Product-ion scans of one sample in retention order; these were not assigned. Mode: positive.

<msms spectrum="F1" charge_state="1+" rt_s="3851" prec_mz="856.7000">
<x>184.028 547.449 553.531 554.487 555.459 579.648 580.591 581.577 582.510 583.523 601.602 715.780 769.513 770.621 796.714 797.678 838.864 839.742</x>
<I>100 5 4 18 17 8 23 33 5 5 4 8 11 4 5 9 5 22</I>
</msms>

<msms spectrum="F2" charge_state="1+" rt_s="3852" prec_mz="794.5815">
<x>184.026 493.496 494.466 495.428 509.464 521.451 522.512 523.479 535.468 537.494 548.604 549.530 551.500 563.549 576.520 577.501 653.568 735.559 776.579 777.802 794.590</x>
<I>90 6 13 23 9 39 20 100 17 12 5 35 11 4 6 17 95 26 7 17 15</I>
</msms>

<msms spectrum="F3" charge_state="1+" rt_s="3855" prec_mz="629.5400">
<x>267.195 271.226 289.227 341.299 342.297 343.312 345.283 611.665</x>
<I>7 10 7 100 40 24 25 5</I>
</msms>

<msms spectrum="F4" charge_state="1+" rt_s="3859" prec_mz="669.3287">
<x>277.220 283.267 295.230 311.338 339.964 544.503 545.564 613.452 650.666 651.677 652.342</x>
<I>10 6 79 7 26 17 16 5 61 67 100</I>
</msms>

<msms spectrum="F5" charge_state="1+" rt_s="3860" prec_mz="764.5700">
<x>184.024 185.018 186.105 378.357 387.317 404.342 491.455 493.459 507.534 521.513 551.567 578.577 579.594 605.602 623.533 627.688 640.671 705.552 746.603 747.671</x>
<I>46 9 10 23 12 4 7 19 7 11 14 6 38 12 100 6 5 8 19 7</I>
</msms>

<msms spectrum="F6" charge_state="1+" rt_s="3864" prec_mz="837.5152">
<x>339.958 445.463 463.438 652.581 778.649 820.496</x>
<I>9 55 100 7 5 11</I>
</msms>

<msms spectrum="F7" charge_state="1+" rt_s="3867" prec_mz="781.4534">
<x>184.050 340.100 389.424 390.403 392.327 393.381 407.430 420.424 421.424 597.526 627.704 640.709 656.779 657.662 721.548 722.553 723.764 763.851 764.518</x>
<I>5 14 37 5 13 6 100 7 7 5 6 11 11 10 14 22 5 16 24</I>
</msms>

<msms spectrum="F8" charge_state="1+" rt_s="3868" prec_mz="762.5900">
<x>184.016 185.016 185.995 577.541 621.562 762.598</x>
<I>100 23 10 42 4 4</I>
</msms>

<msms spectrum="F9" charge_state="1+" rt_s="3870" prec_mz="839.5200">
<x>339.979 341.024 341.958 445.490 446.492 447.507 463.468 464.493 465.497 653.628 654.596 658.743 779.639 780.667 820.917 821.558 822.478</x>
<I>14 5 7 43 51 39 86 100 85 4 11 6 12 21 6 23 24</I>
</msms>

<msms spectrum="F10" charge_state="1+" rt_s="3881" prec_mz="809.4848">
<x>184.027 340.011 417.498 435.448 535.555 536.544 537.542 538.592 549.606 550.549 625.663 626.567 684.700 685.770 749.586 750.563 791.948 792.664</x>
<I>32 8 45 100 6 8 13 14 5 5 9 5 7 5 42 30 11 19</I>
</msms>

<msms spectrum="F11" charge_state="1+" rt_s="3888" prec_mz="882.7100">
<x>183.995 282.914 508.558 535.551 536.549 537.485 561.541 581.663 601.588 609.563 611.619 621.633 622.522 623.505 746.562 795.609 797.675 823.648 847.682 864.625 865.760 882.708</x>
<I>45 16 9 16 14 25 8 9 27 8 16 7 35 24 7 16 9 18 12 16 100 71</I>
</msms>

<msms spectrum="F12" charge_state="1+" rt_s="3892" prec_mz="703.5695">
<x>184.006 340.262 364.289 365.251 685.594</x>
<I>100 4 14 14 19</I>
</msms>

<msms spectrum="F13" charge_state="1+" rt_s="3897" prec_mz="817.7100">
<x>184.018 185.068 632.605 676.650 758.485 759.566 799.731</x>
<I>100 5 12 5 5 5 17</I>
</msms>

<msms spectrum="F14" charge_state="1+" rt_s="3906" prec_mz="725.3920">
<x>333.406 339.978 351.326 361.257 362.242 364.245 365.239 519.622 601.551 627.581 666.492 682.583 706.857 707.721 708.478</x>
<I>17 16 72 27 30 100 75 5 7 6 62 7 8 53 32</I>
</msms>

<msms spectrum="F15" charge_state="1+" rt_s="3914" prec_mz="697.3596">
<x>305.289 311.335 323.307 339.969 573.591 599.652 678.706 679.706 680.348</x>
<I>17 4 100 18 8 8 13 28 80</I>
</msms>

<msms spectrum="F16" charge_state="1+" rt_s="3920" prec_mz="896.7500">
<x>311.210 312.229 549.533 550.530 551.528 596.524 597.510 599.531 601.559 622.532 623.558 624.557 625.564 650.565 651.569 861.777 879.776</x>
<I>5 6 31 82 78 5 12 18 5 5 8 5 12 5 8 6 100</I>
</msms>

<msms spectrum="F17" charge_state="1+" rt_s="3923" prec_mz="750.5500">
<x>184.010 359.343 361.257 364.242 365.324 387.274 390.294 392.266 609.546 707.560 732.597</x>
<I>7 7 18 100 6 47 75 32 12 6 33</I>
</msms>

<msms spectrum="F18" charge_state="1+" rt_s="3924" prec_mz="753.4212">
<x>340.040 361.289 362.245 364.241 365.283 379.352 389.314 390.348 392.292 393.279 612.573 629.711 709.613 735.589 736.419</x>
<I>13 44 31 14 10 58 5 8 100 99 15 4 5 45 21</I>
</msms>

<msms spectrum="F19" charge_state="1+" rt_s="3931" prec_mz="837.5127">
<x>184.017 339.973 445.462 463.479 563.538 564.619 565.578 651.608 652.570 777.644 778.664 820.367</x>
<I>12 10 47 100 4 5 6 5 57 9 33 17</I>
</msms>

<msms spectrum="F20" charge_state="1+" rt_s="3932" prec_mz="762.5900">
<x>184.008 184.988 186.011 577.546 621.685</x>
<I>100 22 10 34 5</I>
</msms>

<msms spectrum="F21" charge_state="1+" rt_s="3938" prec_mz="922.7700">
<x>575.544 576.539 577.528 623.531 625.546 648.537 649.541 651.556 887.736 905.794</x>
<I>38 58 52 22 8 4 8 20 8 100</I>
</msms>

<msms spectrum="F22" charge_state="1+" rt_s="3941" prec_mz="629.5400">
<x>267.220 271.193 289.243 341.282 342.279 343.281 345.275 555.600 611.569</x>
<I>6 8 8 100 40 22 28 5 5</I>
</msms>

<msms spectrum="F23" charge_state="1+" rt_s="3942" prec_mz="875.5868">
<x>322.003 501.610 519.510 545.616 571.466 575.591 576.552 578.580 593.595 595.571 601.567 602.678 603.656 604.605 618.516 619.529 621.601 647.654 690.758 788.720 857.575 858.737</x>
<I>9 78 100 5 14 29 49 8 13 5 5 10 15 22 6 15 11 20 22 6 6 47</I>
</msms>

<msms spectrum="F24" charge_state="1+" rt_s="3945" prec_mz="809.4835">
<x>184.016 339.973 417.465 435.466 535.496 536.592 537.535 538.518 549.613 625.604 626.637 684.759 749.602 750.669 792.573</x>
<I>20 10 46 100 4 5 9 10 5 7 5 5 37 31 23</I>
</msms>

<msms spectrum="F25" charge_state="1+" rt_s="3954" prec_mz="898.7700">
<x>549.516 550.521 551.505 575.620 576.531 577.540 598.522 599.543 624.554 625.534 626.572 627.537 652.571 653.553 863.783 881.816</x>
<I>8 24 19 4 11 13 9 12 7 12 8 12 7 10 6 100</I>
</msms>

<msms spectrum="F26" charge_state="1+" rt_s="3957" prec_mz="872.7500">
<x>523.485 524.516 525.517 549.521 550.526 551.519 573.532 575.551 598.550 599.524 601.559 603.562 626.570 627.565 837.763 855.789</x>
<I>6 19 16 11 27 29 14 7 14 19 11 8 12 19 6 100</I>
</msms>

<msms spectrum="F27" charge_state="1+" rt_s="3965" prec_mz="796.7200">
<x>184.078 459.296 495.501 496.514 497.522 521.518 522.523 523.529 524.545 525.553 549.558 550.559 551.561 577.597 578.604 579.600 655.630 737.613 779.799</x>
<I>12 5 19 59 54 14 45 66 31 29 20 76 100 6 22 37 9 6 24</I>
</msms>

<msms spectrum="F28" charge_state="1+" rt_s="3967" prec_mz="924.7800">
<x>575.650 576.567 577.588 602.583 603.614 604.590 605.674 624.560 625.585 626.606 627.594 650.610 651.606 652.590 653.630 889.907 907.873</x>
<I>7 18 16 6 8 5 7 9 11 5 6 6 10 8 9 5 100</I>
</msms>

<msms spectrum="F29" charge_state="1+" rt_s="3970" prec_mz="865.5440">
<x>339.977 473.504 491.501 806.700 847.863 848.546</x>
<I>10 58 100 6 4 9</I>
</msms>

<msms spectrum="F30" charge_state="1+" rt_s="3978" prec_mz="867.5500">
<x>339.971 341.009 341.960 473.508 474.516 475.507 491.509 492.520 493.518 782.623 807.633 808.678 849.150 850.397</x>
<I>14 6 7 49 37 64 87 53 100 15 7 13 6 33</I>
</msms>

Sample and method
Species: Homo sapiens
Instrument: LTQ Orbitrap Velos
Preparation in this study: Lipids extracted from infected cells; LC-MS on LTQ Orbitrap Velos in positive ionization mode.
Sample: time: 24 h post-infection; dose: MOI 5; method: lipidomics, positive ionization, LTQ Orbitrap Velos; material: cells; treatment: icSARS-CoV infection; strain: 2B4
Project: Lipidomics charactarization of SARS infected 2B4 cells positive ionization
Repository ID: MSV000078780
